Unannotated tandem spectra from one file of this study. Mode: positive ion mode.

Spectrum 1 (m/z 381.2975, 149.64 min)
109.100 (341), 133.085 (179), 192.937 (133), 230.888 (209), 254.005 (114), 267.265 (105), 317.031 (140), 325.021 (231), 332.175 (397), 381.299 (999)

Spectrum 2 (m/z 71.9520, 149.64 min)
42.034 (213), 44.050 (294), 44.274 (31), 55.934 (98), 55.958 (134), 56.049 (44), 57.057 (71), 70.063 (9), 71.952 (999)

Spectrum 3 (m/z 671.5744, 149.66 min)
95.085 (10), 119.087 (12), 140.148 (8), 205.157 (15), 248.241 (11), 303.230 (192), 304.232 (9), 515.990 (10), 526.152 (8), 671.571 (999)

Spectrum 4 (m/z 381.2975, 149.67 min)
45.034 (147), 123.115 (76), 165.090 (116), 192.011 (203), 272.822 (117), 275.816 (66), 291.808 (67), 318.783 (68), 339.193 (138), 381.296 (999)

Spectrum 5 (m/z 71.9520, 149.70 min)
41.038 (59), 42.033 (260), 43.056 (32), 44.049 (102), 44.190 (16), 44.250 (19), 55.934 (10), 55.957 (47), 57.056 (80), 71.951 (999)

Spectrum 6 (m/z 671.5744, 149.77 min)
202.165 (12), 215.181 (12), 303.230 (140), 304.234 (66), 369.351 (12), 510.769 (11), 516.877 (13), 623.485 (13), 639.571 (11), 671.574 (999)

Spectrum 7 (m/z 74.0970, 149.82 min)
44.050 (294), 45.058 (33), 46.066 (999), 58.065 (25), 74.096 (234)

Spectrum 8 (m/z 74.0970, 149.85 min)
44.050 (324), 45.057 (33), 46.065 (999), 74.097 (244)

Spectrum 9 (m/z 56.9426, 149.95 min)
55.935 (999), 56.050 (77), 56.942 (204), 56.965 (113)

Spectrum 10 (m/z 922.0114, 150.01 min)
921.730 (144), 922.009 (999)

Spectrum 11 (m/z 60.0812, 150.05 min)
42.034 (18), 43.018 (23), 43.029 (18), 44.050 (999), 45.058 (261), 60.081 (189)

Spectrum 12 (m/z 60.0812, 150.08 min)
42.034 (17), 43.018 (78), 44.050 (999), 45.058 (265), 60.081 (171)

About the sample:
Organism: Homo sapiens
Mass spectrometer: 6545 Q-TOF LC/MS
Study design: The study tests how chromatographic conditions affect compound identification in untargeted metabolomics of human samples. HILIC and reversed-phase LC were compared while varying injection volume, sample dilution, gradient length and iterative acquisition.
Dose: 40 uL injection
Data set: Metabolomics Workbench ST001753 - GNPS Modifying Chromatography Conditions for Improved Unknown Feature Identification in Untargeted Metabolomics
